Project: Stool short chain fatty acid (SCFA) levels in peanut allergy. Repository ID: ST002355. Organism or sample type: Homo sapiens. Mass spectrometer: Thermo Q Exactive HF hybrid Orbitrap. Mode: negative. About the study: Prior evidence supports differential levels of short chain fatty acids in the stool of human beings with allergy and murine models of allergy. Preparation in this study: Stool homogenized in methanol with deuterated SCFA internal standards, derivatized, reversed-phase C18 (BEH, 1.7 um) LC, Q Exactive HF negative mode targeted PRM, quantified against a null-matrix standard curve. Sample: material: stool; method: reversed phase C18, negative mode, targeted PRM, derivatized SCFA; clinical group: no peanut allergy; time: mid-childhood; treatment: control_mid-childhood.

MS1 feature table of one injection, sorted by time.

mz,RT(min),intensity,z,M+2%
172.9819,9.68,5.8e3,-,-
171.9311,9.68,5.1e3,-,-
459.2395,9.68,2.6e4,1,-
256.9372,9.68,4.8e3,-,-
164.8966,9.68,5.7e3,-,-
475.8603,9.68,5.2e3,-,-
239.1882,9.69,7.6e3,-,-
190.8879,9.69,6.0e3,-,-
330.2371,9.69,5.0e3,-,-
267.1440,9.69,2.2e4,-,-
389.8922,9.69,6.4e3,-,-
160.8919,9.69,5.9e3,-,-
433.8372,9.69,4.8e3,-,-
181.0157,9.70,1.0e4,-,-
366.8877,9.70,4.9e3,-,-
381.0885,9.70,9.2e3,-,-
261.8926,9.70,7.1e3,-,-
309.0997,9.70,5.4e3,-,-
209.8334,9.70,4.9e3,-,-
476.1095,9.71,1.7e4,-,-
336.1570,9.71,1.1e4,-,-
226.9274,9.71,5.7e3,-,-
391.8973,9.71,5.1e3,-,-
191.9308,9.71,5.0e3,-,-
174.9964,9.71,2.1e4,-,-
315.0739,9.71,1.9e4,-,-
248.9188,9.71,7.2e3,-,-
239.0149,9.71,5.0e3,-,-
402.1472,9.72,8.8e3,-,-
199.8990,9.72,8.2e3,-,-
219.9310,9.72,5.1e3,-,-
290.8736,9.72,5.7e3,-,-
366.1442,9.72,4.8e3,-,-
453.2864,9.72,7.3e3,-,-
416.8472,9.72,4.9e3,-,-
278.9713,9.72,4.8e3,-,-
339.9112,9.73,6.6e3,-,-
243.0112,9.73,6.2e3,-,-
429.1532,9.74,1.3e4,-,-
242.8747,9.74,7.1e3,-,-
159.8930,9.74,6.4e3,-,-
365.8893,9.74,8.8e3,-,-
431.2292,9.74,6.9e3,-,-
356.9243,9.74,4.9e3,-,-
436.3074,9.75,1.3e4,-,-
390.3019,9.75,7.0e3,-,-
259.0684,9.75,5.0e3,-,-
255.0373,9.75,6.9e3,-,-
271.9021,9.75,4.9e3,-,-
289.8905,9.75,4.8e3,-,-
339.9099,9.76,7.4e3,-,-
247.8867,9.76,4.9e3,-,-
466.8745,9.76,4.8e3,-,-
401.1231,9.77,1.3e4,-,-
193.0443,9.77,6.0e3,-,-
492.8062,9.77,5.0e3,-,-
185.0062,9.77,6.2e3,-,-
489.8300,9.77,6.8e3,-,-
486.2019,9.78,1.3e4,-,-
299.1491,9.78,8.7e3,-,-
360.1731,9.78,5.6e3,-,-
280.9385,9.78,5.5e3,-,-
488.1990,9.78,5.4e3,-,-
445.8320,9.78,5.3e3,-,-
496.2308,9.78,2.4e4,1,-
181.0165,9.78,7.8e3,-,-
339.9118,9.78,7.2e3,-,-
275.9063,9.78,5.4e3,-,-
164.8966,9.78,5.0e3,-,-
411.8552,9.79,6.5e3,-,-
157.0862,9.79,4.9e3,-,-
285.0480,9.79,9.2e3,-,-
433.1285,9.79,4.9e3,-,-
365.1407,9.80,2.0e4,-,-
493.2249,9.80,6.0e3,-,-
481.3178,9.80,6.7e3,-,-
242.8766,9.81,5.9e3,-,-
235.9891,9.82,1.2e4,-,-
326.8547,9.82,4.9e3,-,-
199.8988,9.82,7.9e3,-,-
379.8213,9.82,5.2e3,-,-
433.8371,9.82,5.1e3,-,-
301.1559,9.83,9.3e3,-,-
229.1445,9.83,8.0e3,-,-
181.0168,9.83,7.4e3,-,-
204.9365,9.83,5.0e3,-,-
390.1676,9.83,1.8e4,-,-
439.2819,9.83,6.4e3,-,-
364.8783,9.83,4.8e3,-,-
174.9144,9.84,2.0e4,-,-
172.9835,9.84,1.4e4,-,-
235.8618,9.84,1.3e4,-,-
180.9294,9.84,9.6e3,-,-
453.1635,9.84,5.7e3,-,-
173.9440,9.84,5.6e3,-,-
209.8335,9.84,5.1e3,-,-
354.9577,9.85,6.2e3,-,-
199.8987,9.86,1.0e4,-,-
327.1639,9.86,6.9e3,-,-
298.1565,9.87,2.6e4,-,-
351.9010,9.87,6.0e3,-,-
227.1223,9.87,5.8e3,-,-
287.9130,9.87,5.2e3,-,-
482.9990,9.87,1.9e4,-,-
369.9856,9.87,1.4e4,-,-
372.0141,9.87,1.0e4,-,-
181.0158,9.87,1.0e4,-,-
352.0130,9.87,9.2e3,-,-
370.9748,9.87,8.4e3,-,-
232.9980,9.87,5.8e3,-,-
197.0604,9.87,5.2e3,-,-
367.9879,9.87,1.8e4,-,-
316.0941,9.87,1.6e4,-,-
415.0114,9.87,1.4e4,-,-
384.0818,9.87,1.4e4,-,-
370.0140,9.87,8.7e3,-,-
404.9827,9.87,6.3e3,-,-
334.0820,9.87,4.8e3,-,-
350.0150,9.88,9.5e3,-,-
242.8745,9.88,7.8e3,-,-
406.0638,9.88,7.3e3,-,-
352.8725,9.88,6.2e3,-,-
290.8737,9.88,5.7e3,-,-
269.0811,9.88,5.5e3,-,-
388.0248,9.88,9.3e3,-,-
199.8983,9.88,6.8e3,-,-
361.9853,9.88,5.8e3,-,-
166.0138,9.88,5.3e3,-,-
339.9109,9.89,6.7e3,-,-
367.9822,9.89,5.4e3,-,-
239.0148,9.89,5.1e3,-,-
394.9538,9.89,7.3e3,-,-
354.8960,9.89,5.1e3,-,-
435.8945,9.89,5.1e3,-,-
218.9701,9.90,5.1e3,-,-
293.1797,9.90,4.9e3,-,-
235.9905,9.90,1.4e4,-,-
247.9625,9.90,5.4e3,-,-
249.0307,9.90,4.8e3,-,-
439.2821,9.90,7.4e3,-,-
201.9320,9.90,6.3e3,-,-
156.8944,9.90,4.8e3,-,-
174.9965,9.91,2.1e4,-,-
196.9465,9.91,8.3e3,-,-
489.8300,9.91,5.9e3,-,-
164.8967,9.91,5.8e3,-,-
199.8983,9.91,5.6e3,-,-
237.9076,9.91,5.1e3,-,-
166.9259,9.91,5.3e3,-,-
433.1284,9.91,5.3e3,-,-
339.9099,9.92,8.4e3,-,-
307.8563,9.92,7.4e3,-,-
431.2292,9.92,6.3e3,-,-
261.9199,9.92,5.1e3,-,-
219.9310,9.92,4.8e3,-,-
248.8872,9.93,5.0e3,-,-
478.1626,9.94,8.8e3,-,-
324.9178,9.94,5.6e3,-,-
229.9009,9.94,5.3e3,-,-
322.9200,9.94,7.3e3,-,-
261.8925,9.94,7.2e3,-,-
435.8945,9.94,4.9e3,-,-
308.1256,9.95,6.8e3,-,-
301.1560,9.95,1.6e4,-,-
209.8334,9.95,5.8e3,-,-
210.9293,9.95,5.4e3,-,-
241.1446,9.95,5.1e3,-,-
344.9794,9.95,5.0e3,-,-
360.9747,9.96,5.7e3,-,-
317.8925,9.96,5.2e3,-,-
364.1075,9.96,7.5e3,-,-
328.1306,9.97,1.9e4,-,-
374.1362,9.97,1.6e4,-,-
391.1266,9.97,1.0e4,-,-
204.9365,9.97,6.2e3,-,-
230.8999,9.97,5.9e3,-,-
194.9882,9.97,5.6e3,-,-
331.0800,9.98,1.0e4,-,-
355.8556,9.98,6.1e3,-,-
366.8878,9.98,5.1e3,-,-
337.1795,9.98,6.8e3,-,-
333.8952,9.98,6.5e3,-,-
272.9544,9.98,5.0e3,-,-
251.1265,9.99,1.2e4,-,-
202.9606,9.99,5.4e3,-,-
375.8443,9.99,5.1e3,-,-
247.9625,9.99,5.1e3,-,-
399.0012,10.00,9.0e3,-,-
222.8858,10.00,5.6e3,-,-
290.8737,10.00,5.5e3,-,-
364.8782,10.00,5.1e3,-,-
171.9463,10.00,7.9e3,-,-
177.9516,10.00,5.1e3,-,-
209.9210,10.00,7.2e3,-,-
164.8968,10.01,6.7e3,-,-
258.9362,10.01,6.7e3,-,-
207.9844,10.01,5.6e3,-,-
344.9793,10.01,5.1e3,-,-
423.8435,10.01,5.0e3,-,-
329.9076,10.02,5.3e3,-,-
284.9321,10.02,5.3e3,-,-
323.9385,10.03,5.2e3,-,-
168.9195,10.03,5.5e3,-,-
199.8986,10.03,8.0e3,-,-
277.1844,10.04,2.9e4,1,-
196.9464,10.04,7.0e3,-,-
227.9666,10.04,4.9e3,-,-
235.9922,10.04,9.0e3,-,-
222.9835,10.04,5.8e3,-,-
208.0359,10.04,5.2e3,-,-
443.1689,10.05,1.2e4,-,-
492.8061,10.05,5.1e3,-,-
256.1019,10.05,6.5e3,-,-
283.9471,10.06,6.4e3,-,-
174.9145,10.06,2.1e4,-,-
235.8621,10.06,1.3e4,-,-
180.9295,10.06,9.9e3,-,-
339.9113,10.06,7.2e3,-,-
248.8910,10.06,5.1e3,-,-
230.8998,10.06,4.8e3,-,-
256.9393,10.07,9.8e3,-,-
256.0213,10.07,5.6e3,-,-
411.8552,10.07,5.2e3,-,-
210.0960,10.08,3.0e4,-,-
474.1919,10.08,6.4e3,-,-
275.9063,10.08,5.2e3,-,-
215.9299,10.09,2.5e4,-,-
217.9279,10.09,2.3e4,-,-
196.9464,10.09,6.7e3,-,-
375.8442,10.09,5.0e3,-,-
341.0952,10.09,9.5e3,-,-
280.8986,10.09,5.2e3,-,-
457.8797,10.09,5.1e3,-,-
227.0420,10.11,1.1e4,-,-
393.0807,10.11,6.4e3,-,-
368.1143,10.11,6.0e3,-,-
278.9712,10.11,4.8e3,-,-
165.0428,10.11,1.7e4,-,-
239.0148,10.11,4.9e3,-,-
391.8972,10.11,4.8e3,-,-
340.8240,10.12,2.7e4,-,-
222.8857,10.12,5.0e3,-,-
338.8259,10.12,1.4e4,-,-
342.8215,10.12,1.2e4,-,-
235.8615,10.12,1.1e4,-,-
338.1919,10.12,9.2e3,-,-
466.8744,10.12,5.8e3,-,-
379.8212,10.13,5.7e3,-,-
247.9625,10.13,5.3e3,-,-
355.8618,10.13,5.0e3,-,-
272.9444,10.13,4.9e3,-,-
165.9299,10.13,4.9e3,-,-
166.0502,10.13,3.2e4,-,-
169.0862,10.13,1.3e4,-,-
423.2870,10.13,1.2e4,-,-
363.9529,10.13,8.5e3,-,-
436.1996,10.13,8.4e3,-,-
355.1589,10.13,6.2e3,-,-
237.9075,10.13,5.3e3,-,-
364.8782,10.13,5.0e3,-,-
232.9980,10.13,4.9e3,-,-
482.2051,10.14,2.9e4,1,-
485.2242,10.14,1.4e4,-,-
181.0159,10.14,1.0e4,-,-
439.2187,10.14,5.8e3,-,-
275.9063,10.14,5.1e3,-,-
287.9130,10.14,5.1e3,-,-
361.9550,10.14,9.9e3,-,-
363.8890,10.14,6.2e3,-,-
243.0109,10.14,6.0e3,-,-
209.8334,10.14,4.8e3,-,-
339.9114,10.15,7.4e3,-,-
354.8969,10.15,5.3e3,-,-
468.8972,10.15,4.8e3,-,-
199.8989,10.15,9.3e3,-,-
300.9193,10.15,5.6e3,-,-
333.8951,10.17,6.1e3,-,-
200.9328,10.17,5.1e3,-,-
416.8471,10.17,5.0e3,-,-
166.0138,10.17,4.8e3,-,-
416.1832,10.18,5.9e3,-,-
341.1967,10.18,5.1e3,-,-
435.8944,10.18,5.1e3,-,-
215.0095,10.18,1.4e4,-,-
317.1084,10.18,9.5e3,-,-
339.9115,10.18,6.7e3,-,-
301.0579,10.18,1.0e4,-,-
166.9258,10.19,5.2e3,-,-
348.8594,10.19,4.8e3,-,-
174.9151,10.19,1.9e4,-,-
322.1411,10.19,1.1e4,-,-
256.1918,10.19,5.4e3,-,-
156.8945,10.19,5.0e3,-,-
165.0549,10.20,1.5e4,-,-
423.2870,10.20,1.5e4,-,-
443.0961,10.20,5.3e3,-,-
394.9762,10.20,5.1e3,-,-
190.8878,10.21,5.0e3,-,-
285.2074,10.21,4.8e3,-,-
205.0866,10.21,9.9e3,-,-
196.9463,10.21,7.5e3,-,-
199.8991,10.22,7.9e3,-,-
375.8441,10.22,4.9e3,-,-
482.2050,10.23,1.4e4,1,-
269.0530,10.23,7.3e3,-,-
196.9464,10.23,7.1e3,-,-
445.8320,10.23,6.2e3,-,-
187.1334,10.24,5.0e3,-,-
456.1338,10.24,7.4e3,-,-
480.2721,10.25,1.6e4,-,-
466.1624,10.25,9.8e3,1,-
207.9845,10.25,5.2e3,-,-
313.1483,10.25,4.9e3,-,-
174.9966,10.25,2.1e4,-,-
235.9907,10.25,1.4e4,-,-
429.1531,10.25,8.9e3,-,-
483.1526,10.25,8.8e3,-,-
338.1917,10.26,2.0e4,1,-
161.0348,10.26,1.5e4,-,-
187.9338,10.26,5.9e3,-,-
488.1446,10.26,5.5e3,-,-
327.1638,10.26,7.7e3,-,-
339.9109,10.27,7.6e3,-,-
185.0813,10.27,6.1e3,-,-
335.1728,10.28,6.3e3,-,-
166.9259,10.28,5.8e3,-,-
239.0147,10.28,4.9e3,-,-
168.9195,10.28,5.7e3,-,-
226.9000,10.28,5.4e3,-,-
242.8747,10.28,1.1e4,-,-
249.9049,10.28,5.1e3,-,-
218.8534,10.28,5.1e3,-,-
320.8713,10.28,5.1e3,-,-
217.9626,10.29,1.2e4,-,-
276.0992,10.29,1.2e4,-,-
180.9290,10.29,8.9e3,-,-
416.8472,10.29,5.0e3,-,-
280.8986,10.29,5.0e3,-,-
174.9135,10.29,1.8e4,-,-
315.0739,10.29,1.4e4,-,-
235.8608,10.29,1.2e4,-,-
339.9119,10.29,8.8e3,-,-
381.0884,10.29,7.9e3,-,-
212.0198,10.29,6.3e3,-,-
317.8924,10.29,5.6e3,-,-
195.9241,10.29,5.0e3,-,-
366.8877,10.29,5.0e3,-,-
308.1255,10.30,1.9e4,-,-
280.9384,10.30,5.3e3,-,-
247.9625,10.30,4.8e3,-,-
410.8608,10.31,5.4e3,-,-
174.9969,10.32,1.9e4,-,-
323.1153,10.32,1.9e4,1,-
228.9634,10.32,5.7e3,-,-
173.9440,10.32,5.2e3,-,-
241.1446,10.33,7.4e3,-,-
249.9193,10.33,6.2e3,-,-
183.9125,10.33,5.9e3,-,-
210.9287,10.33,5.3e3,-,-
468.8972,10.33,4.9e3,-,-
379.8213,10.33,4.8e3,-,-
386.1728,10.35,7.4e3,-,-
489.8715,10.35,6.9e3,-,-
199.9359,10.35,4.8e3,-,-
295.8820,10.35,4.9e3,-,-
329.2337,10.36,8.3e3,-,-
215.0511,10.36,2.6e4,-,-
382.9118,10.37,4.8e3,-,-
327.2180,10.37,1.3e4,-,-
235.8623,10.37,1.1e4,-,-
180.9299,10.37,7.8e3,-,-
322.9045,10.37,5.4e3,-,-
217.1443,10.38,9.0e3,-,-
261.1890,10.38,7.9e3,-,-
364.8782,10.38,5.5e3,-,-
173.1177,10.38,1.8e4,-,-
358.8613,10.38,5.2e3,-,-
196.9463,10.39,6.8e3,-,-
277.9067,10.39,6.1e3,-,-
250.0469,10.39,5.1e3,-,-
285.2073,10.39,4.8e3,-,-
440.2309,10.39,2.1e4,1,-
199.1335,10.39,7.4e3,-,-
486.2365,10.40,3.0e4,1,-
379.0801,10.40,1.2e4,-,-
227.9666,10.41,5.4e3,-,-
207.9757,10.41,6.3e3,-,-
358.8613,10.41,5.0e3,-,-
339.9108,10.42,6.3e3,-,-
253.1387,10.43,4.9e3,-,-
180.9295,10.43,7.5e3,-,-
196.9465,10.44,7.4e3,-,-
327.2180,10.44,1.2e4,-,-
174.9130,10.45,9.2e3,-,-
484.2208,10.45,2.0e4,-,-
174.9969,10.45,2.0e4,-,-
221.0817,10.45,9.5e3,-,-
363.1933,10.46,7.0e3,-,-
447.1277,10.47,1.2e4,-,-
397.1167,10.47,6.7e3,-,-
